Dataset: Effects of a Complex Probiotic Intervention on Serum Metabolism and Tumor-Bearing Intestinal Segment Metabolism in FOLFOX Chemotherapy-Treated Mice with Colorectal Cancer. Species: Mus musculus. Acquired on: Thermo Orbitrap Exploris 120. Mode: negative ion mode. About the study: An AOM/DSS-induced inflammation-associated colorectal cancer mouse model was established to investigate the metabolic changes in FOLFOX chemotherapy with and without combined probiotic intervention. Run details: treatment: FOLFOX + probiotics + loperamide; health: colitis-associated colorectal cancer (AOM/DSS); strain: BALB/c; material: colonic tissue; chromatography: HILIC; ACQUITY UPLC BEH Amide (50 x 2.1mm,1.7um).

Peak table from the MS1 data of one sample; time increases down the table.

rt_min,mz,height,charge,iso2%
0.46,153.019,6.3e5,-,-
0.46,802.596,4.3e5,1,-
0.46,726.541,3.1e5,-,-
0.46,830.586,2.8e5,1,-
0.46,253.143,1.7e5,-,-
0.46,812.541,1.6e5,-,-
0.48,814.557,1.2e6,1,-
0.48,738.505,8.9e5,1,-
0.48,101.060,4.9e5,-,-
0.48,123.975,3.8e5,-,-
0.48,265.180,3.8e5,-,-
0.48,700.526,3.2e5,1,-
0.48,90.731,3.1e5,-,-
0.48,90.955,2.7e5,-,-
0.48,736.489,2.7e5,-,-
0.48,229.143,2.2e5,-,-
0.48,165.055,2.2e5,-,-
0.48,898.576,1.8e5,-,-
0.48,172.957,1.8e5,-,-
0.48,880.533,1.4e5,-,-
0.49,83.025,8.8e5,-,-
0.49,793.533,8.5e5,1,-
0.49,106.041,8.4e5,-,-
0.49,122.979,8.1e5,-,-
0.49,313.237,7.7e5,-,-
0.49,365.130,7.4e5,-,-
0.49,742.536,5.6e5,1,26
0.49,792.533,4.3e5,-,-
0.49,804.570,3.6e5,1,-
0.49,817.534,2.9e5,-,-
0.49,776.582,2.2e5,-,-
0.49,741.526,2.2e5,-,-
0.49,209.154,1.7e5,-,-
0.49,525.232,1.5e5,-,-
0.49,154.947,1.4e5,-,-
0.50,788.544,7.0e5,1,-
0.50,199.133,4.2e5,-,-
0.50,475.198,3.9e5,-,-
0.50,387.192,2.0e5,-,-
0.50,143.034,1.4e5,-,-
0.50,87.840,1.3e5,-,-
0.51,599.281,7.0e5,-,-
0.51,944.546,3.7e5,1,-
0.51,625.296,3.2e5,-,-
0.51,244.137,2.3e5,-,-
0.51,1009.559,1.6e5,-,-
0.51,1011.573,1.5e5,-,-
0.52,329.010,9.8e5,1,-
0.52,974.593,8.5e5,1,29
0.52,1138.587,6.4e5,-,-
0.52,1136.573,6.1e5,1,-
0.52,1110.557,6.0e5,1,-
0.52,251.999,6.0e5,-,-
0.52,912.524,5.2e5,1,-
0.52,541.226,3.9e5,-,-
0.52,606.980,3.8e5,-,-
0.52,416.969,3.7e5,-,-
0.52,918.530,3.5e5,1,-
0.52,664.271,3.3e5,-,-
0.52,1160.571,3.1e5,1,-
0.52,395.045,3.0e5,-,-
0.52,214.995,2.8e5,-,-
0.52,330.996,2.6e5,-,-
0.52,1164.603,2.3e5,-,-
0.52,956.542,2.3e5,1,-
0.52,937.523,2.1e5,-,-
0.52,1188.603,2.1e5,-,-
0.52,406.114,1.9e5,-,-
0.52,952.514,1.8e5,-,-
0.52,177.990,1.8e5,-,-
0.52,954.527,1.7e5,-,-
0.52,638.255,1.3e5,-,-
0.53,400.995,1.1e6,1,-
0.53,288.928,9.5e5,1,-
0.53,199.021,9.4e5,-,-
0.53,168.102,5.5e5,-,-
0.53,344.985,4.3e5,-,-
0.53,257.027,4.2e5,-,-
0.53,210.985,3.2e5,-,-
0.53,612.988,2.9e5,-,-
0.53,628.962,2.7e5,-,-
0.53,273.001,2.4e5,-,-
0.53,271.006,2.2e5,-,-
0.53,194.989,1.7e5,-,-
0.53,239.016,1.5e5,-,-
0.53,349.201,1.4e5,-,-
0.53,279.028,1.2e5,-,-
0.53,327.218,1.1e5,-,-
0.54,970.562,1.1e6,1,-
0.54,972.576,8.1e5,1,-
0.54,111.947,6.9e5,-,-
0.54,538.082,5.6e5,-,-
0.54,309.986,4.3e5,-,-
0.54,207.050,4.2e5,-,-
0.54,904.563,3.7e5,-,-
0.54,175.024,3.6e5,-,-
0.54,201.996,2.9e5,-,-
0.54,994.561,2.7e5,1,-
0.54,227.128,2.3e5,-,-
0.54,159.102,2.2e5,-,-
0.54,315.253,2.1e5,-,-
0.54,175.097,2.0e5,-,-
0.54,127.076,1.6e5,-,-
0.54,241.045,1.1e5,-,-
0.55,147.029,1.1e6,-,-
0.55,1000.604,2.7e5,1,-
0.55,531.297,1.8e5,-,-
0.55,91.055,1.7e5,-,-
0.55,156.066,1.5e5,-,-
0.55,114.055,1.5e5,-,-
0.55,380.044,1.1e5,-,-
0.56,254.014,1.2e6,-,-
0.56,137.986,8.7e5,-,-
0.56,193.022,7.1e5,-,-
0.56,251.027,4.7e5,-,-
0.56,497.165,4.0e5,-,-
0.56,249.076,3.7e5,-,-
0.56,285.035,2.4e5,-,-
0.56,399.183,2.0e5,-,-
0.56,142.981,1.7e5,-,-
0.56,121.991,1.5e5,-,-
0.56,134.894,1.3e5,-,-
0.57,241.071,6.7e5,-,-
0.57,442.243,5.3e5,-,-
0.57,226.995,3.2e5,-,-
0.57,900.585,2.7e5,-,-
0.59,998.593,1.2e6,1,-
0.59,379.247,1.0e6,1,-
0.59,918.591,9.4e5,-,-
0.59,101.024,7.1e5,-,-
0.59,848.579,6.3e5,1,-
0.59,194.048,5.8e5,-,-
0.59,145.086,4.9e5,-,-
0.59,132.074,4.8e5,-,-
0.59,996.577,4.5e5,-,-
0.59,209.031,4.2e5,-,-
0.59,916.578,4.1e5,-,-
0.59,962.538,4.0e5,-,-
0.59,1022.592,3.5e5,1,-
0.59,982.599,2.3e5,-,-
0.59,151.039,2.0e5,-,-
0.59,270.206,1.9e5,-,-
0.59,134.047,1.7e5,-,-
0.59,166.025,1.5e5,-,-
0.59,309.111,1.5e5,-,-
0.59,179.055,1.3e5,-,-
0.59,276.028,1.2e5,-,-
0.60,890.589,1.3e6,1,-
0.60,871.577,1.2e6,1,19
0.60,850.594,9.0e5,1,-
0.60,896.638,7.4e5,1,-
0.60,80.279,7.0e5,-,-
0.60,147.011,6.4e5,-,-
0.60,173.117,5.3e5,-,-
0.60,888.574,5.1e5,-,-
0.60,205.071,5.0e5,-,-
0.60,798.539,3.6e5,-,-
0.60,855.584,3.4e5,1,-
0.60,964.554,2.3e5,-,-
0.60,201.112,1.6e5,-,-
0.61,838.557,1.3e6,1,-
0.61,843.547,1.2e6,1,-
0.61,736.526,1.2e6,1,-
0.61,938.541,8.4e5,-,-
0.61,760.526,7.8e5,1,-
0.61,241.082,6.8e5,-,-
0.61,83.058,6.6e5,-,-
0.61,85.837,6.4e5,-,-
0.61,83.281,6.2e5,-,-
0.61,96.512,5.6e5,-,-
0.61,954.569,4.3e5,-,-
0.61,936.521,3.9e5,-,-
0.61,854.582,3.8e5,-,-
0.61,477.260,3.7e5,-,-
0.61,862.556,3.6e5,-,-
0.61,922.537,3.3e5,-,-
0.61,963.569,3.3e5,-,-
0.61,321.090,3.3e5,-,-
0.61,867.548,3.1e5,-,-
0.61,85.948,2.9e5,-,-
0.61,96.624,2.8e5,-,-
0.61,201.149,2.6e5,-,-
0.61,86.061,2.6e5,-,-
0.61,811.519,2.5e5,-,-
0.61,96.288,2.1e5,-,-
0.61,282.062,1.8e5,-,-
0.61,496.245,1.2e5,-,-
0.62,165.055,1.3e6,-,-
0.62,913.554,9.5e5,1,22
0.62,937.552,8.7e5,-,-
0.62,744.494,8.3e5,1,-
0.62,786.504,8.1e5,1,-
0.62,939.570,7.8e5,-,-
0.62,80.391,7.7e5,-,-
0.62,911.535,7.6e5,-,-
0.62,93.398,6.3e5,-,-
0.62,845.561,6.0e5,-,-
0.62,83.394,5.4e5,-,-
0.62,708.494,5.3e5,1,-
0.62,142.060,5.3e5,-,-
0.62,300.038,5.0e5,-,-
0.62,718.478,4.6e5,-,-
0.62,896.524,4.3e5,1,-
0.62,928.551,4.2e5,-,-
0.62,935.536,4.2e5,-,-
0.62,734.509,4.1e5,1,-
0.62,732.495,3.9e5,1,-
0.62,334.209,3.8e5,-,-
0.62,1100.747,3.3e5,-,-
0.62,941.580,3.1e5,-,-
0.62,93.509,3.1e5,-,-
0.62,183.102,2.8e5,-,-
0.62,952.551,2.7e5,-,-
0.62,83.505,2.6e5,-,-
0.62,920.528,2.5e5,-,-
0.62,1102.761,2.4e5,-,-
0.62,785.505,2.3e5,-,-
0.62,979.564,2.2e5,-,-
0.62,87.838,2.1e5,-,-
0.62,530.323,2.1e5,-,-
0.62,87.614,1.9e5,-,-
0.62,924.554,1.8e5,-,-
0.62,241.143,1.8e5,-,-
0.62,93.957,1.7e5,-,-
0.62,981.580,1.5e5,-,-
0.62,499.244,1.5e5,-,-
0.62,476.254,1.1e5,-,-
0.63,535.302,1.1e6,1,-
0.63,760.488,8.8e5,1,-
0.63,802.596,8.2e5,1,-
0.63,794.572,7.5e5,1,-
0.63,694.479,6.6e5,1,-
0.63,847.578,6.2e5,-,-
0.63,537.318,5.7e5,1,-
0.63,85.171,4.9e5,-,-
0.63,955.565,4.8e5,1,-
0.63,145.050,3.9e5,-,-
0.63,84.947,3.9e5,-,-
0.63,233.117,3.8e5,-,-
0.63,93.845,3.5e5,-,-
0.63,800.579,2.8e5,1,-
0.63,93.621,2.8e5,-,-
0.63,832.601,2.7e5,-,-
0.63,729.559,2.7e5,-,-
0.63,202.090,2.7e5,-,-
0.63,481.291,2.6e5,-,-
0.63,1074.733,2.6e5,-,-
0.63,1076.748,2.5e5,-,-
0.63,285.061,2.5e5,-,-
0.63,85.283,2.4e5,-,-
0.63,697.498,2.2e5,-,-
0.63,240.036,2.2e5,-,-
0.63,85.059,2.0e5,-,-
0.63,189.112,2.0e5,-,-
0.63,180.015,1.9e5,-,-
0.63,80.503,1.9e5,-,-
0.63,84.835,1.7e5,-,-
0.63,242.056,1.5e5,-,-
0.63,93.733,1.2e5,-,-
0.64,804.609,1.1e6,1,12
0.64,401.239,5.1e5,-,-
0.64,84.723,3.4e5,-,-
0.64,173.035,1.8e5,-,-
0.64,641.088,1.7e5,-,-
0.64,103.035,1.6e5,-,-
0.64,472.245,1.1e5,-,-
0.65,155.020,1.3e6,-,-
0.65,467.276,1.3e6,1,-
0.65,479.276,1.1e6,1,-
0.65,416.228,3.4e5,-,-
0.65,491.276,3.0e5,-,-
0.65,90.842,3.0e5,-,-
0.65,387.192,2.6e5,-,-
0.65,949.582,1.9e5,-,-
0.65,453.260,1.9e5,-,-
0.65,241.216,1.3e5,-,-
0.65,250.144,1.2e5,-,-
0.65,248.033,1.1e5,-,-
0.66,672.494,1.2e6,1,-
0.66,315.195,7.1e5,1,-
0.66,822.565,6.8e5,1,-
0.66,90.731,6.0e5,-,-
0.66,90.955,5.1e5,-,-
0.66,728.554,5.0e5,-,-
0.66,696.494,4.8e5,-,-
0.66,953.548,4.6e5,-,-
0.66,929.549,4.6e5,-,-
0.66,329.232,4.4e5,-,-
0.66,957.581,4.3e5,-,-
0.66,307.093,4.2e5,-,-
0.66,830.583,3.5e5,1,-
0.66,179.034,3.2e5,-,-
0.66,82.057,2.8e5,-,-
0.66,465.260,2.8e5,-,-
0.66,915.566,2.7e5,-,-
0.66,802.553,2.6e5,1,-
0.66,209.011,2.5e5,-,-
0.66,91.066,2.5e5,-,-
0.66,255.079,2.3e5,-,-
0.66,916.557,2.2e5,-,-
0.66,956.553,2.1e5,-,-
0.66,927.532,2.1e5,-,-
0.66,889.555,1.9e5,-,-
0.66,82.505,1.8e5,-,-
0.66,114.936,1.7e5,-,-
0.66,82.281,1.5e5,-,-
0.66,670.479,1.4e5,-,-
0.66,565.349,1.2e5,-,-
0.66,82.168,1.2e5,-,-
0.67,804.571,5.9e5,-,-
0.67,475.198,2.0e5,-,-
0.67,505.255,2.0e5,-,-
0.67,87.952,1.8e5,-,-
0.67,234.113,1.6e5,-,-
0.67,324.216,1.5e5,-,-
0.69,109.040,6.0e5,-,-
0.69,776.582,5.2e5,1,-
0.69,87.840,4.3e5,-,-
0.69,383.242,2.7e5,-,-
0.69,125.060,2.1e5,-,-
0.69,116.071,2.0e5,-,-
0.70,821.561,1.2e6,-,-
0.70,819.548,1.1e6,1,-
0.70,227.066,7.9e5,-,-
0.70,119.036,5.4e5,-,-
0.70,157.086,5.4e5,-,-
0.70,287.087,3.9e5,-,-
0.70,290.062,3.5e5,-,-
0.70,891.570,2.6e5,-,-
0.70,958.574,2.5e5,-,-
0.70,152.986,2.2e5,-,-
0.70,525.232,2.1e5,-,-
0.70,269.175,2.0e5,-,-
0.71,131.071,1.3e6,-,-
0.71,712.489,9.4e5,1,-
0.71,542.258,6.6e5,1,-
0.71,778.555,3.3e5,1,-
0.71,805.573,3.3e5,-,-
0.71,350.144,3.3e5,-,-
0.71,776.538,3.0e5,1,-
0.71,133.050,2.9e5,-,-
0.71,932.550,2.1e5,-,-
0.71,543.241,1.7e5,-,-
0.71,674.508,1.7e5,-,-
0.71,703.544,1.7e5,-,-
0.71,79.390,1.7e5,-,-
0.71,728.518,1.6e5,-,-
0.71,123.901,1.6e5,-,-
0.71,935.585,1.5e5,-,-
0.71,710.473,1.3e5,-,-
0.71,224.067,1.1e5,-,-
0.72,793.533,1.2e6,1,-
0.72,151.061,1.1e6,-,-
0.72,688.489,8.7e5,1,-
0.72,686.474,6.1e5,1,-
0.72,931.568,4.7e5,-,-
0.72,933.583,4.5e5,-,-
0.72,187.133,4.3e5,-,-
0.72,920.546,3.3e5,-,-
0.72,161.081,3.2e5,-,-
0.72,389.268,3.0e5,-,-
0.72,907.568,2.9e5,-,-
0.72,890.541,1.6e5,-,-
0.73,225.112,1.0e6,-,-
0.73,905.551,6.4e5,-,-
0.73,381.124,2.6e5,-,-
0.73,257.175,2.5e5,-,-
0.73,297.065,2.1e5,-,-
0.73,880.532,1.9e5,-,-
0.73,903.531,1.8e5,-,-
0.73,700.330,1.8e5,-,-
0.73,294.046,1.8e5,-,-
0.73,919.562,1.5e5,-,-
0.73,484.216,1.5e5,-,-
0.73,332.266,1.4e5,-,-
0.73,297.152,1.2e5,-,-
0.73,166.014,1.2e5,-,-
0.74,304.102,5.5e5,-,-
0.74,392.118,5.2e5,-,-
0.74,286.092,3.4e5,-,-
0.74,276.036,3.2e5,-,-
0.74,293.050,2.7e5,-,-
0.74,416.154,2.3e5,-,-
0.74,163.112,1.7e5,-,-
0.74,338.053,1.5e5,-,-
0.75,135.045,9.7e5,-,-
0.75,433.217,4.8e5,-,-
0.75,947.598,4.6e5,-,-
0.75,846.576,4.2e5,-,-
0.75,934.562,3.5e5,-,-
0.75,932.591,3.3e5,-,-
0.75,879.537,1.6e5,-,-
0.75,898.569,1.6e5,-,-
0.75,280.066,1.5e5,-,-
0.75,975.626,1.5e5,-,-
0.75,322.113,1.4e5,-,-
0.75,182.988,1.3e5,-,-
0.76,764.545,1.2e6,1,-
0.76,326.087,4.8e5,-,-
0.76,921.583,4.8e5,1,53
